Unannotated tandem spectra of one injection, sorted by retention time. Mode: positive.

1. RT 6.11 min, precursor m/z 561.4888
strong: 67.055, 69.070, 81.070, 83.086, 95.086, 109.101
medium: 55.055, 57.071, 93.070, 97.101, 107.086, 121.101, 123.117, 135.117

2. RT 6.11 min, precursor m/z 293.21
strong: 67.055, 81.070, 95.049, 95.086, 107.086, 135.080, 151.112, 293.211
medium: 71.086, 93.070, 109.101, 131.086, 149.096, 163.111

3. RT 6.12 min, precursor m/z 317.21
strong: 317.209
weak: 60.045, 196.974, 263.174, 295.068

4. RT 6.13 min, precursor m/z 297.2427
strong: 81.070, 95.086, 183.138
medium: 57.071, 67.055, 69.071, 71.086, 83.086, 109.101, 121.101, 169.159
weak: 93.070, 107.086, 153.128

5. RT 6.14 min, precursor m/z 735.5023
strong: 319.225, 379.246
medium: 380.250
weak: 105.034, 337.223

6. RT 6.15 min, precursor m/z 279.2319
strong: 57.071, 67.055, 71.086, 81.070, 95.086, 109.101, 183.138
medium: 69.070, 83.086, 93.070, 107.086, 121.101, 123.117, 135.117

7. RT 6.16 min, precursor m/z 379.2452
strong: 319.224, 379.245
medium: 320.229

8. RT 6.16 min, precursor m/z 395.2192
strong: 98.097, 311.117
medium: 174.990, 182.153, 189.005, 353.199
weak: 185.010, 199.026, 335.190

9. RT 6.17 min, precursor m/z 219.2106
strong: 67.055, 81.070, 121.101, 135.117
medium: 79.055, 93.070, 95.086, 107.086, 149.132, 219.210
weak: 109.101, 122.105, 123.117, 137.132

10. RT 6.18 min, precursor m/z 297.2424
strong: 57.070, 67.055, 81.070, 95.086, 109.101, 183.138
medium: 69.070, 71.086, 83.086, 93.070, 121.101, 123.117, 135.117, 169.158

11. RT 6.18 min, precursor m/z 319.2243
strong: 63.852, 319.225
medium: 63.848, 96.774
weak: 50.774, 57.979, 71.780, 119.187, 168.568, 180.687, 205.472, 309.642

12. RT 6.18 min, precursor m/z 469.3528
strong: 55.055, 69.070, 81.070, 83.086, 95.086, 97.101, 107.086, 125.096
medium: 57.071, 67.055, 109.101, 119.086, 133.101, 147.117

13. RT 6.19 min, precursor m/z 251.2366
strong: 55.018, 55.055, 57.071, 67.055, 69.070, 81.070, 83.086, 95.086, 97.101, 109.101, 121.101, 125.096
medium: 57.034, 93.070

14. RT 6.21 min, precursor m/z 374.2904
strong: 69.070, 81.070, 83.086, 93.070, 95.086, 107.086, 121.101, 135.117, 149.133, 167.143, 183.138, 233.226
medium: 109.101, 243.211

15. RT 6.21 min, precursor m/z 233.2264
strong: 67.055, 81.070, 93.070, 95.086, 121.101, 135.117
medium: 69.070, 79.055, 83.086, 107.086, 109.101, 149.132, 233.226
weak: 151.148

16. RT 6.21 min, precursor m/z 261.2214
strong: 67.055, 69.071, 79.055, 81.070, 93.070, 95.086, 107.086, 109.101, 121.101, 135.117, 147.117, 149.132, 243.211, 261.221

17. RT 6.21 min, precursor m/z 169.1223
strong: 71.013, 113.060, 169.122
medium: 55.055, 57.071, 67.055, 68.998, 81.070, 99.044
weak: 69.071, 71.050, 81.034, 83.086, 127.075

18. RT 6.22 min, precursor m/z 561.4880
strong: 57.071, 67.055, 69.071, 81.070, 83.086, 95.086, 97.102, 109.101, 121.101
medium: 55.055, 93.070, 107.086, 123.117, 135.117

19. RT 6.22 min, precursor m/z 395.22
strong: 98.097, 185.011, 189.006, 191.001, 203.021, 311.118
medium: 64.040, 131.000, 145.016, 167.037, 170.995, 174.990, 187.006, 199.026

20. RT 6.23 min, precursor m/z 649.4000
strong: 185.011, 189.006, 203.022, 371.173
medium: 170.995, 174.990, 199.027, 227.058, 353.163, 369.173
weak: 201.042, 215.057, 351.163, 370.177

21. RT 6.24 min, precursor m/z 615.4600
strong: 319.224, 337.222, 355.233, 497.323, 529.351, 555.328, 573.340
medium: 338.225, 498.327, 511.340, 537.316, 556.331, 574.345
weak: 530.354

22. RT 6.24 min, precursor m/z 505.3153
strong: 211.095, 317.210, 505.315
medium: 335.207
weak: 318.213, 353.218

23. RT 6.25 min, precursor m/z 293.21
strong: 151.112
medium: 71.086, 95.050, 95.086
weak: 67.055, 81.034, 81.071, 93.070, 99.081, 109.102, 152.115, 163.112, 177.128, 293.210

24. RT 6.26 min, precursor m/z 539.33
strong: 351.146, 539.335
medium: 174.990, 185.011, 189.006, 251.094
weak: 157.016, 170.995, 199.026, 203.022, 215.021, 239.056, 269.104, 369.156

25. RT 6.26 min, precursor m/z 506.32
strong: 211.094, 317.209, 318.213, 319.225, 506.317
medium: 192.078, 212.098, 335.207, 336.209
weak: 81.070, 95.086, 309.114, 353.219, 354.219

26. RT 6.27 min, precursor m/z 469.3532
strong: 55.055, 69.071, 81.070, 83.086, 95.086, 97.102, 125.096
medium: 57.071, 67.055, 93.070, 107.086, 109.102, 133.101, 147.117

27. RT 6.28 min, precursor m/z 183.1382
strong: 71.013, 113.060, 183.138
medium: 55.055, 57.071, 67.055, 68.998, 69.071, 81.070, 95.086, 99.044, 127.076
weak: 81.034, 97.102

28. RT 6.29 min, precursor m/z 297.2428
strong: 183.138
medium: 57.071, 67.055, 71.086, 81.070, 95.086, 109.101, 169.159
weak: 57.034, 83.086, 121.101, 141.127, 184.141, 251.236

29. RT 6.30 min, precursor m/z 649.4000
strong: 174.990, 189.006
medium: 170.995, 213.042, 215.058, 353.163, 371.173
weak: 167.037, 169.052, 173.011, 185.011, 201.042, 203.021, 229.073

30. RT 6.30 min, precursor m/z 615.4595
strong: 319.225, 337.223, 355.234
medium: 338.226, 356.235
weak: 320.229

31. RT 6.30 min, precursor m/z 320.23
strong: 320.228
medium: 88.080, 183.118
weak: 120.879

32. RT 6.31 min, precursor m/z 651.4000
strong: 176.986, 189.006, 191.001
medium: 170.996, 172.991, 174.990, 190.009, 213.042, 215.038, 217.054, 355.158, 371.174, 372.177, 373.169

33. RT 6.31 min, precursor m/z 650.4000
strong: 174.990, 189.006
medium: 170.995, 191.001, 213.042, 215.058, 371.173
weak: 167.037, 176.986, 185.011, 190.010, 229.074, 353.163, 372.176

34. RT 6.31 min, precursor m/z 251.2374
strong: 57.034, 57.071, 67.055, 71.086, 81.070, 95.086, 109.102, 169.159
medium: 55.055, 69.071, 83.086, 93.070, 97.102, 121.101

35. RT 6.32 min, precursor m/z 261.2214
strong: 67.055, 79.055, 81.070, 93.070, 95.086, 107.086, 121.101, 131.086, 135.117, 243.211, 261.221
medium: 69.071, 109.102, 149.096

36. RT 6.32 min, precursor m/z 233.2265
strong: 67.055, 81.070, 93.070, 95.086, 121.101, 135.117
medium: 69.071, 79.055, 107.086, 109.101, 149.133, 233.226
weak: 83.086, 151.148

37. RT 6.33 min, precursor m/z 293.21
strong: 81.071, 95.050, 95.086, 151.112, 165.128
medium: 55.055, 67.055, 93.070, 107.086, 109.102, 119.086, 149.097, 163.112, 293.212

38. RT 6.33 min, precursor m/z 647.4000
strong: 351.163, 369.174
medium: 349.146, 368.177, 370.176
weak: 271.063, 350.166, 352.165

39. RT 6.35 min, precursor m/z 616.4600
strong: 319.224, 337.222, 338.224, 355.232
medium: 320.228, 339.221, 356.236, 616.456
weak: 357.229, 599.423

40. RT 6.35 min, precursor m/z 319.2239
strong: 319.225
weak: 114.038, 200.035, 310.218

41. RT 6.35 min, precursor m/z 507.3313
strong: 319.225, 507.331
medium: 211.094, 320.229
weak: 337.224

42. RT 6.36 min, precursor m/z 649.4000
strong: 170.995, 174.990, 189.006, 199.026, 201.042, 269.068, 270.076, 371.173
medium: 187.026, 195.032, 213.042, 283.084, 311.115, 353.162

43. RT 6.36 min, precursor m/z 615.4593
strong: 319.225, 337.222, 355.233
medium: 338.223, 356.234, 615.453

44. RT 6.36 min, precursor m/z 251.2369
strong: 55.019, 55.055, 57.071, 67.055, 69.071, 81.070, 83.086, 93.070, 95.086, 109.102, 153.128, 169.159
medium: 57.034, 107.086

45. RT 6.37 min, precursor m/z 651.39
strong: 176.985, 189.006, 191.001, 201.022, 203.038, 272.071, 373.168
medium: 170.996, 172.989, 174.990, 201.042, 215.038, 270.074, 372.172

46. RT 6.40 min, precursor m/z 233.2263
strong: 67.055, 81.070, 93.070, 95.086, 121.101, 135.117
medium: 79.055, 107.086, 109.101, 149.132, 233.226
weak: 69.070, 83.086, 122.105

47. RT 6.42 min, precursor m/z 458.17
strong: 427.117, 458.168
medium: 396.135, 397.140, 411.123, 413.138, 428.121, 442.140, 443.144
weak: 105.034, 368.140, 412.128, 414.142, 441.132

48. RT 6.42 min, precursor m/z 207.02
strong: 115.964
medium: 133.975, 176.083, 191.070
weak: 192.074

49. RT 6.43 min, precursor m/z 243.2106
strong: 145.101, 159.117, 243.211
medium: 81.070, 95.086, 105.070, 119.086, 121.101, 131.086, 133.101, 147.117, 161.132, 173.132, 187.148

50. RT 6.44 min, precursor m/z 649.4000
strong: 174.990, 185.011, 187.026, 201.042, 203.021, 213.042, 256.060, 269.068, 371.173
medium: 158.995, 189.005, 195.031, 195.068, 255.052

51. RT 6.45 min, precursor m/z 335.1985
strong: 246.044
medium: 211.075, 247.048
weak: 81.070, 95.086, 243.056

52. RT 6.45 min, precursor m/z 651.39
strong: 174.990, 176.985, 187.007, 187.027, 189.022, 203.038, 205.017, 215.038, 258.056, 373.168
medium: 160.990, 185.011, 271.062, 285.079

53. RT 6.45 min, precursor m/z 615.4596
strong: 319.225, 337.223, 355.233
medium: 338.225, 356.235
weak: 320.227

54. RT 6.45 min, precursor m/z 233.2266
strong: 67.055, 81.070, 93.070, 95.086, 121.101, 135.117
medium: 69.071, 79.055, 83.086, 107.086, 109.102, 149.133, 233.226
weak: 151.148

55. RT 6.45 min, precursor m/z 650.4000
strong: 174.990, 185.011, 187.026, 201.042, 203.021, 213.042, 256.060, 371.173
medium: 167.036, 177.006, 189.022, 195.031, 255.053, 269.069

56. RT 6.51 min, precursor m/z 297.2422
strong: 57.070, 67.055, 69.070, 71.086, 81.070, 83.086, 93.070, 95.086, 107.086, 109.101, 121.101, 135.117, 183.137
medium: 79.055

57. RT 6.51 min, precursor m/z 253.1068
strong: 57.071, 81.070, 85.102, 95.086, 133.065, 178.062, 179.070, 193.086, 194.093, 195.065, 207.065, 210.088, 221.081, 222.088

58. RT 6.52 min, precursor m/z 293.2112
strong: 57.071, 67.055, 81.070, 93.070, 95.049, 95.086, 109.101, 149.096, 151.112, 179.143, 293.210
medium: 69.070, 107.086, 163.111

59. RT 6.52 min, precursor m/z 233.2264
strong: 67.055, 81.070, 93.070, 95.086, 121.101, 135.117
medium: 69.070, 79.055, 83.086, 107.086, 109.101, 149.132, 233.226
weak: 151.148

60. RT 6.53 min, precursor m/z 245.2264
strong: 81.070, 91.055, 95.086, 105.070, 107.086, 109.101, 119.086, 121.101, 133.101, 147.117, 161.132, 163.148, 175.148, 245.226

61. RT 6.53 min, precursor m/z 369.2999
strong: 55.055, 57.071, 69.070, 81.070, 83.086, 95.086, 97.101
medium: 67.055, 71.086, 107.086, 109.101, 111.117, 121.101, 133.101

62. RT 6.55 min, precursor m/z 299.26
strong: 55.055, 57.071, 65.086, 67.055, 69.070, 71.086, 81.070, 83.086, 95.086, 97.101, 109.101, 121.101
medium: 93.070, 127.112

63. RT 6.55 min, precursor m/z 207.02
strong: 115.964
medium: 133.974, 176.083, 191.070

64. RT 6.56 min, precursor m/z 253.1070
strong: 57.071, 133.065, 178.062, 179.070, 193.086, 194.093, 195.065, 207.065, 210.088, 221.081, 223.060
medium: 95.086, 167.070, 206.057

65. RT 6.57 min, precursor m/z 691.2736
strong: 215.068, 231.063
medium: 229.084, 232.068, 261.073, 423.141
weak: 205.047, 230.091, 246.086, 276.096

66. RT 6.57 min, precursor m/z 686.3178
strong: 147.080, 175.075, 197.081, 207.101, 253.107
medium: 115.054, 225.112
weak: 143.049, 176.082, 192.077, 193.085, 208.105, 210.088, 221.081

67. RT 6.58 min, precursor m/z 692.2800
strong: 215.068, 231.063
medium: 232.067, 261.073
weak: 205.047, 216.071, 229.083, 230.091, 276.097, 423.141

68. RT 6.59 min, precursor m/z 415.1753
strong: 147.080, 175.075, 197.081, 207.101
medium: 63.950, 115.054, 167.070, 176.082, 179.070, 181.086, 187.075, 221.080
weak: 143.049, 192.078

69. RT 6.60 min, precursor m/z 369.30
strong: 55.055, 57.071, 69.070, 71.086, 81.070, 83.086, 95.086, 97.101, 109.101
medium: 67.055, 111.117, 121.101, 133.101, 147.117

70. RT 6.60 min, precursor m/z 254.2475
strong: 55.055, 57.071, 69.070, 71.086, 81.070, 83.086, 95.086, 97.101, 135.117
medium: 67.055, 100.076, 109.101, 121.101, 240.099

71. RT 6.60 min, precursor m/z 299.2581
strong: 55.055, 57.071, 63.951, 67.055, 69.071, 71.086, 81.070, 83.086, 95.086, 97.102, 107.086, 109.101, 123.117, 141.127

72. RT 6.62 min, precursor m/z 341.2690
strong: 55.055, 57.071, 67.055, 69.071, 81.070, 83.086, 95.086, 97.102, 109.102, 341.266
medium: 71.086, 119.086, 123.117, 133.101

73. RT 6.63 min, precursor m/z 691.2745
strong: 231.063
medium: 215.068, 232.068, 261.074
weak: 89.060, 205.047, 229.084, 230.091, 276.097, 423.140

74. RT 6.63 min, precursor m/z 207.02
strong: 115.964
medium: 133.975, 176.083, 191.070
weak: 147.080, 175.075

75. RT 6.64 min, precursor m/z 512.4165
strong: 89.060, 133.086

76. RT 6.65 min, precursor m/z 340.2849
strong: 60.045, 69.070, 280.263, 298.274
medium: 55.055, 81.070, 83.086, 95.086, 97.102, 109.101, 114.128, 299.277
weak: 57.071, 67.055

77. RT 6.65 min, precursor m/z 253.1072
strong: 57.071, 81.070, 133.065, 178.062, 179.070, 193.086, 194.094, 195.065, 207.065, 210.089, 221.081
medium: 71.086, 206.057, 222.088

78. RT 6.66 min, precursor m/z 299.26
strong: 55.055, 57.071, 67.055, 69.070, 71.086, 81.070, 83.086, 95.086, 97.102, 109.102, 280.263
medium: 93.070, 111.117, 133.101

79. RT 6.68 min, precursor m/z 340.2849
strong: 55.055, 69.070, 81.070, 83.086, 95.086, 97.102, 109.101, 298.274
medium: 57.071, 60.045, 67.055, 133.102, 147.117, 280.262

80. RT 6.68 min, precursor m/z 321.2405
strong: 81.070, 95.086, 321.240
medium: 57.070, 67.055, 69.070, 71.086, 79.055, 83.086, 93.070, 95.049, 133.101, 151.112, 165.128

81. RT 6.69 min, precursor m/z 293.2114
strong: 81.070, 95.050, 95.086, 151.112
medium: 55.055, 67.055, 71.086, 93.070, 107.086, 109.101, 121.101, 149.096, 163.112, 293.211

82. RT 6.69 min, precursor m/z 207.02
strong: 115.964
medium: 133.975, 176.083
weak: 191.070

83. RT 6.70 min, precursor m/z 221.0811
strong: 133.065, 178.062, 193.086, 206.057, 221.081
medium: 81.070, 160.052, 161.060, 162.067, 163.039, 188.047, 191.034, 207.064
weak: 95.086

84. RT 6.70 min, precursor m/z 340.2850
strong: 60.045, 69.070, 81.070, 83.086, 95.086, 97.102, 109.101, 280.263, 298.274
medium: 55.055, 67.055, 133.101, 142.159, 340.285

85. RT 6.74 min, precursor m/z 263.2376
strong: 67.055, 81.071, 93.070, 95.086, 109.102, 121.102, 123.117, 133.101, 245.227, 263.237
medium: 57.071, 107.086, 135.117, 147.117

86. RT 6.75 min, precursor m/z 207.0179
strong: 115.964
medium: 133.975, 176.083
weak: 191.070

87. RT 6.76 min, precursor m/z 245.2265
strong: 67.055, 81.070, 93.070, 95.086, 105.070, 107.086, 119.086, 121.101, 133.101, 147.117, 161.133, 163.148, 175.148, 245.227

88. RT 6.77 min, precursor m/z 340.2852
strong: 60.045, 280.264, 298.275
medium: 69.071, 81.071, 83.086, 95.086, 97.102, 142.159, 299.278
weak: 109.102, 154.123, 172.134, 340.285

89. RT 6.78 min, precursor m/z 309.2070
strong: 55.055, 57.071, 67.055, 69.071, 71.086, 79.055, 81.071, 83.086, 93.071, 95.086, 99.081, 107.086, 109.102, 137.097

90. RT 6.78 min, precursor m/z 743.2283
strong: 105.034
medium: 257.073, 271.089
weak: 64.049, 69.034, 95.050, 207.117, 231.058, 235.113, 247.089, 253.078, 270.081, 285.105, 295.089

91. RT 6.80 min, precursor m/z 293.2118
strong: 55.055, 67.055, 69.071, 81.070, 83.086, 93.070, 95.050, 95.086, 107.086, 109.102, 121.101, 135.117, 151.112, 163.112

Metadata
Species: Euphorbiaceae
Mass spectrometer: Q-Exactive Plus
Preparation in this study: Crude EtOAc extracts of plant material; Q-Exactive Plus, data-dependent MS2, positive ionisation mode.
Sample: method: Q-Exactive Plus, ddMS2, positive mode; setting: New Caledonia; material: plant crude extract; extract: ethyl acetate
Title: New Caledonian Euphorbiaceae part1
Accession: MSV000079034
